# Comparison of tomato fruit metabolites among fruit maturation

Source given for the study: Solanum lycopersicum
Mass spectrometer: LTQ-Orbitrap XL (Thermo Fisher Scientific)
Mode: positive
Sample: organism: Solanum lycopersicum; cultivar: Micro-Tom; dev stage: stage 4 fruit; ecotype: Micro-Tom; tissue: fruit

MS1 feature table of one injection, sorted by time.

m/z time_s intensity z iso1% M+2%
966.686 1249 5.0e4 - - -
242.074 1249 4.3e4 - - -
456.964 1249 3.9e4 - - -
663.267 1250 3.6e5 - - -
865.379 1250 3.4e5 3 115 -
578.404 1250 1.5e5 1 42 -
869.733 1250 1.3e5 - - -
431.864 1250 1.2e5 3 43 -
856.396 1250 1.1e5 - - -
271.081 1250 6.6e4 - - -
577.571 1250 6.0e4 - - -
1042.532 1250 5.3e4 - - -
649.787 1250 4.7e4 - - -
161.206 1250 4.5e4 - - -
581.236 1250 4.4e4 - - -
869.065 1252 3.6e5 - - -
435.128 1252 2.0e5 1 16 -
327.403 1252 1.4e5 - - -
663.769 1252 1.4e5 - - -
686.271 1252 1.1e5 - - -
577.530 1252 9.1e4 - - -
161.080 1252 8.3e4 - - -
1400.642 1252 7.8e4 - - -
577.513 1252 6.6e4 - - -
577.559 1252 6.1e4 - - -
445.253 1252 5.4e4 - - -
862.731 1252 4.7e4 - - -
194.081 1252 4.3e4 - - -
1030.522 1252 4.2e4 - - -
457.166 1252 4.1e4 - - -
670.788 1253 1.7e5 2 84 -
852.867 1253 8.9e4 2 82 -
443.182 1253 6.7e4 - - -
198.886 1255 1.1e5 - - -
644.290 1255 7.5e4 2 67 -
577.491 1255 6.4e4 - - -
661.265 1255 4.9e4 - - -
581.738 1255 4.3e4 - - -
163.039 1256 1.8e5 - - -
431.530 1256 1.8e5 - - -
614.557 1256 7.4e4 - - -
648.287 1256 7.3e4 - - -
1442.985 1256 6.8e4 3 164 -
915.853 1256 6.3e4 2 109 -
912.844 1256 6.1e4 - - -
1169.583 1256 5.7e4 2 167 -
1278.099 1256 5.5e4 - - -
671.792 1256 5.1e4 - - -
497.211 1256 4.0e4 - - -
920.829 1257 1.5e5 2 86 -
692.312 1257 1.3e5 - - -
920.326 1257 7.9e4 - - -
1037.421 1257 7.4e4 3 155 -
535.795 1257 7.0e4 - - -
100.321 1257 4.5e4 - - -
1028.104 1257 4.2e4 - - -
1068.559 1259 1.9e5 1 61 22
1050.288 1259 1.4e5 1 46 -
608.898 1259 9.6e4 3 144 -
1033.261 1259 8.1e4 - - -
1161.451 1259 6.4e4 - - -
317.189 1259 5.5e4 - - -
1160.447 1259 5.3e4 - - -
163.039 1260 2.2e5 - - -
355.102 1260 1.5e5 - - -
444.751 1260 9.2e4 - - -
801.360 1260 7.2e4 2 80 -
525.778 1260 5.8e4 - - -
450.358 1260 5.5e4 - - -
496.877 1260 5.5e4 - - -
543.296 1262 2.1e5 2 50 -
612.411 1262 1.8e5 1 42 -
616.051 1262 3.8e4 - - -
731.328 1265 5.6e4 2 58 -
1032.538 1265 5.3e4 1 62 -
548.307 1266 4.4e4 2 83 -
534.248 1268 4.9e4 - - -
570.283 1270 3.3e5 2 56 -
457.207 1270 2.8e5 1 23 -
610.395 1270 1.3e5 1 36 -
1284.586 1270 1.3e5 1 58 18
539.775 1270 9.1e4 2 54 -
542.288 1270 8.8e4 2 70 -
834.909 1270 3.9e4 - - -
666.385 1271 1.8e5 1 38 -
1240.596 1271 1.6e5 1 57 25
839.335 1271 8.1e4 1 43 -
620.801 1271 6.6e4 2 80 -
427.145 1271 4.4e4 - - -
462.358 1271 4.2e4 - - -
549.296 1273 3.2e5 2 52 -
624.411 1273 2.8e5 1 37 9
388.175 1273 1.9e5 1 22 -
1080.559 1273 1.5e5 1 55 17
857.345 1273 7.0e4 1 49 -
567.255 1273 6.7e4 1 33 -
327.429 1273 4.5e4 - - -
102.056 1274 3.6e5 - - -
832.469 1274 2.9e5 1 48 12
670.416 1274 9.2e4 1 38 -
